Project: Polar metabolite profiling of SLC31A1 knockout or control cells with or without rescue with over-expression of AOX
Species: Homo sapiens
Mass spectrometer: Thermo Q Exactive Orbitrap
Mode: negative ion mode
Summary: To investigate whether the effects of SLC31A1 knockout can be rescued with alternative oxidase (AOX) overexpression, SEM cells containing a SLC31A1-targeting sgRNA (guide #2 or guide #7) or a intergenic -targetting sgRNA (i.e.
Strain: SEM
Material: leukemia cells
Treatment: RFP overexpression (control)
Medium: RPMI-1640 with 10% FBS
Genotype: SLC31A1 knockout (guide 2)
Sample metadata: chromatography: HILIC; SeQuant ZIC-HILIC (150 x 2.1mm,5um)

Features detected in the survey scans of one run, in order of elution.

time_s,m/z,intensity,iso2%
150,123.011,2.2e5,-
150,162.039,8.9e4,-
150,147.067,8.9e4,-
150,143.980,7.9e4,-
151,115.076,1.0e6,-
151,126.012,5.7e5,-
151,192.067,2.5e5,-
151,310.003,1.8e5,-
151,128.009,1.8e5,-
151,151.001,1.5e5,-
151,130.051,1.5e5,-
151,413.942,1.2e5,-
151,150.998,1.2e5,-
151,241.120,8.3e4,-
153,179.000,4.0e5,-
153,178.984,3.5e5,-
153,133.995,3.5e5,-
153,135.062,2.7e5,-
153,483.024,2.2e5,-
153,93.035,2.2e5,-
153,118.030,2.1e5,-
153,475.111,1.9e5,-
153,115.040,1.8e5,-
153,259.034,1.3e5,-
153,247.073,1.2e5,-
153,173.018,1.0e5,-
153,347.018,9.8e4,-
153,266.013,8.0e4,-
153,105.046,8.0e4,-
154,419.004,7.8e4,-
154,364.062,1.1e6,4
154,148.987,3.7e5,-
154,151.994,2.0e5,-
154,112.040,8.4e4,-
154,742.956,7.7e4,-
156,448.967,1.0e6,-
156,224.978,7.0e5,-
156,122.995,6.1e5,-
156,179.989,3.5e5,-
156,442.933,1.5e5,27
156,223.980,1.2e5,-
156,131.072,1.0e5,-
156,137.998,9.3e4,-
156,399.944,8.8e4,-
156,119.062,7.8e4,-
156,522.083,7.3e4,-
157,407.002,3.1e5,-
157,149.991,2.3e5,-
157,135.002,1.8e5,-
157,148.946,1.8e5,-
157,116.014,9.8e4,-
157,150.039,9.3e4,-
157,209.003,8.9e4,-
157,179.008,8.4e4,-
157,352.972,8.4e4,-
157,95.025,8.0e4,-
159,123.056,1.8e5,-
159,335.018,1.8e5,-
159,174.997,1.6e5,-
159,847.007,1.2e5,-
159,222.971,1.2e5,-
159,662.061,9.6e4,-
159,195.012,9.1e4,-
160,397.948,5.3e5,-
160,332.006,1.8e5,-
160,563.021,1.5e5,-
160,179.992,4.2e5,-
160,137.036,2.3e5,-
160,130.931,1.8e5,-
160,112.988,1.6e5,-
160,135.945,1.4e5,-
160,151.001,1.3e5,-
160,183.103,1.2e5,-
160,121.999,1.1e5,-
160,167.046,1.1e5,-
160,415.008,1.0e5,-
160,137.063,9.7e4,-
160,202.109,9.2e4,-
160,347.035,9.0e4,-
160,211.073,8.3e4,-
160,734.009,8.2e4,-
160,169.087,7.9e4,-
162,101.061,4.6e5,-
162,84.009,1.4e5,-
162,181.062,9.8e4,-
162,114.056,8.6e4,-
162,152.035,7.7e4,-
163,91.022,6.0e5,-
163,190.055,3.9e5,-
163,148.988,3.9e5,-
163,353.050,3.1e5,-
163,135.051,2.2e5,-
163,205.160,9.7e4,-
163,408.980,9.7e4,-
163,127.077,7.5e4,-
163,119.035,7.5e4,-
164,339.030,4.1e5,-
165,178.984,4.6e5,-
165,533.992,3.8e5,10
165,163.052,2.3e5,-
165,144.030,2.0e5,-
165,178.051,8.9e4,-
165,123.902,8.0e4,-
166,121.030,9.7e5,-
166,100.040,5.5e5,-
166,113.024,5.4e5,-
166,179.000,4.4e5,-
166,178.986,3.8e5,-
166,149.000,3.6e5,-
166,179.056,2.1e5,-
166,364.989,1.6e5,-
166,149.043,1.5e5,-
166,291.983,1.0e5,-
166,241.119,7.9e4,-
166,822.585,7.9e4,-
166,248.080,7.5e4,-
168,83.014,5.8e5,-
168,253.047,1.7e5,-
168,143.072,1.4e5,-
168,132.930,1.2e5,-
168,87.045,1.1e5,-
168,751.555,1.0e5,-
168,163.985,9.8e4,-
168,233.155,9.5e4,-
168,219.041,7.4e4,-
169,179.000,4.2e5,-
169,124.003,1.9e5,-
169,179.046,1.5e5,-
169,151.040,1.2e5,-
169,136.041,1.2e5,-
169,742.543,1.1e5,-
169,142.999,1.1e5,-
169,99.045,8.9e4,-
169,337.980,8.6e4,-
169,767.548,8.4e4,-
169,198.041,8.4e4,-
169,132.987,8.0e4,-
169,339.201,7.5e4,-
169,185.119,7.4e4,-
170,468.954,2.9e5,-
171,366.971,5.4e5,-
171,378.989,4.2e5,-
171,492.878,1.2e5,-
171,480.892,9.2e4,-
171,88.988,8.5e4,-
171,112.999,7.5e4,-
172,209.057,3.0e5,-
172,148.946,1.7e5,-
174,290.979,5.4e5,-
174,256.047,4.6e5,-
174,227.021,3.3e5,-
174,204.981,1.8e5,-
174,173.009,9.8e4,-
174,213.041,9.2e4,-
174,456.972,8.4e4,-
174,209.009,7.8e4,-
175,490.882,4.8e5,-
175,151.005,4.5e5,-
175,257.031,3.3e5,-
175,321.966,1.6e5,-
175,238.072,1.2e5,-
175,166.015,1.1e5,-
175,129.031,1.1e5,-
175,125.025,9.8e4,-
175,163.985,8.7e4,-
175,789.554,8.3e4,-
177,166.999,5.7e5,-
177,150.998,1.5e5,-
177,151.001,1.2e5,-
178,167.994,1.1e6,-
178,320.973,2.5e5,-
178,162.993,2.2e5,-
178,287.998,1.2e5,-
178,222.015,8.1e4,-
178,672.911,7.8e4,-
180,461.908,5.3e5,-
180,149.994,3.5e5,-
180,149.000,3.3e5,-
180,180.996,2.8e5,-
180,171.030,2.1e5,-
180,130.017,1.6e5,-
180,115.004,1.5e5,-
180,153.031,1.4e5,-
180,380.057,1.1e5,-
180,230.995,1.0e5,-
180,279.045,7.7e4,-
181,462.902,2.0e5,-
181,383.973,9.3e4,-
181,124.991,1.4e6,-
181,122.003,8.5e5,-
181,169.015,3.4e5,-
181,94.996,2.5e5,-
181,152.982,2.2e5,-
181,186.005,2.1e5,-
181,106.996,2.1e5,-
181,414.920,2.0e5,-
181,193.062,1.8e5,-
181,491.885,1.4e5,-
181,179.046,1.3e5,-
181,191.020,1.2e5,-
